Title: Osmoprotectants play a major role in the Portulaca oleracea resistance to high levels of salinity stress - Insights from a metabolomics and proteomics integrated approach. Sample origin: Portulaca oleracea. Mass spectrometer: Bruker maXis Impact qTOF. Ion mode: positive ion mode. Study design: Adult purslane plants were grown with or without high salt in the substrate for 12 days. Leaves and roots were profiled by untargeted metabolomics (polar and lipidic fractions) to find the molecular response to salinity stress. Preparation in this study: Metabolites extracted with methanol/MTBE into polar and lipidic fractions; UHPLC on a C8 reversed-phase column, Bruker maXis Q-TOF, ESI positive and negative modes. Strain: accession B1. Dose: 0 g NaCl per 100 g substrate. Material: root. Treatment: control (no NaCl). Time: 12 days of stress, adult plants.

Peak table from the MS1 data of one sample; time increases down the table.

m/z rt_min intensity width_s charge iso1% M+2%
836.3 10.62 9.9e2 9 - - -
896.6 10.62 9.2e2 22 - - -
307.2 10.63 2.2e3 4 1 32 -
397.4 10.63 2.1e3 6 - - -
797.6 10.63 9.8e2 29 - - -
431.2 10.63 9.4e2 29 - - -
897.1 10.63 8.6e2 6 - - -
722.5 10.63 8.3e2 8 - - -
362.9 10.64 1.1e3 5 - - -
797.9 10.65 8.8e2 8 - - -
468.4 10.65 8.2e2 5 - - -
307.2 10.66 2.5e3 8 - - -
697.6 10.66 2.2e3 30 - - -
867.6 10.66 8.8e2 5 - - -
838.6 10.66 1.0e3 22 - - -
301.1 10.67 1.6e3 10 - - -
855.6 10.67 1.2e3 15 - - -
362.9 10.68 1.1e3 3 - - -
778.2 10.68 1.0e3 38 - - -
984.2 10.68 9.7e2 13 - - -
438.4 10.68 9.1e2 3 - - -
359.3 10.68 8.4e2 11 - - -
509.8 10.68 8.2e2 9 - - -
297.2 10.70 9.7e2 3 - - -
904.8 10.71 1.1e3 13 - - -
664.5 10.71 9.8e2 48 - - -
926.2 10.71 8.7e2 74 - - -
433.3 10.71 8.4e2 3 - - -
377.3 10.71 8.4e2 5 - - -
301.1 10.72 1.5e3 3 - - -
720.2 10.72 1.1e3 12 - - -
809.6 10.72 8.2e2 15 - - -
327.2 10.73 1.3e3 5 - - -
430.9 10.74 8.8e2 4 - - -
1013.7 10.75 9.5e2 4 - - -
482.4 10.75 8.5e2 7 - - -
955.2 10.76 9.4e2 33 - - -
722.5 10.76 9.0e2 8 - - -
471.8 10.76 2.2e3 3 - - -
327.2 10.76 1.6e3 6 - - -
489.8 10.76 1.1e3 4 - - -
473.8 10.76 1.0e3 13 - - -
397.4 10.77 2.1e3 11 - - -
693.6 10.77 1.5e3 17 - - -
780.6 10.77 9.6e2 21 - - -
468.4 10.78 1.0e3 2 - - -
406.3 10.78 9.0e2 12 - - -
430.9 10.78 8.1e2 4 - - -
294.9 10.79 2.3e3 5 - - -
297.9 10.79 8.3e2 4 - - -
327.0 10.80 1.3e3 18 - - -
700.5 10.80 8.7e2 14 - - -
1070.8 10.81 8.4e2 4 - - -
293.2 10.81 1.6e3 8 - - -
301.1 10.81 1.5e3 11 - - -
925.7 10.81 1.1e3 18 - - -
905.8 10.81 8.9e2 27 - - -
758.5 10.81 8.7e2 11 - - -
362.9 10.82 1.1e3 7 - - -
778.6 10.83 8.9e2 5 - - -
293.2 10.84 1.4e3 11 - - -
388.2 10.84 1.0e3 23 - - -
436.3 10.84 1.0e3 54 - - -
1013.2 10.86 8.9e2 6 - - -
838.7 10.87 1.7e3 6 - - -
700.8 10.87 1.1e3 11 - - -
344.2 10.87 1.1e3 26 - - -
904.8 10.88 1.1e3 7 - - -
327.1 10.89 1.3e3 10 - - -
438.4 10.89 1.0e3 28 - - -
797.9 10.89 8.2e2 7 - - -
398.4 10.90 1.0e3 14 - - -
354.3 10.90 8.8e2 27 - - -
307.2 10.91 2.4e3 7 - - -
397.4 10.91 1.6e3 3 - - -
549.4 10.91 9.2e2 23 - - -
1042.2 10.91 8.7e2 5 - - -
681.8 10.91 8.2e2 3 - - -
362.9 10.91 1.2e3 4 - - -
301.1 10.92 1.1e3 4 - - -
751.5 10.92 8.3e2 11 - - -
855.6 10.93 1.3e3 17 - - -
719.9 10.93 9.8e2 13 - - -
571.4 10.93 8.2e2 7 - - -
838.7 10.94 1.9e3 9 - - -
925.7 10.94 1.1e3 12 1 78 -
526.4 10.94 8.6e2 5 - - -
739.5 10.94 8.2e2 7 - - -
983.7 10.96 1.2e3 7 - - -
430.9 10.96 1.0e3 17 - - -
853.6 10.96 2.5e3 15 1 70 -
692.6 10.96 2.2e3 35 1 51 -
327.2 10.98 1.4e3 6 - - -
897.1 10.98 9.6e2 22 - - -
752.0 10.98 8.9e2 9 - - -
362.9 10.99 1.3e3 8 - - -
397.4 11.00 1.9e3 7 - - -
832.7 11.00 1.6e3 14 1 61 -
424.9 11.00 1.1e3 88 - - -
739.2 11.00 1.1e3 12 - - -
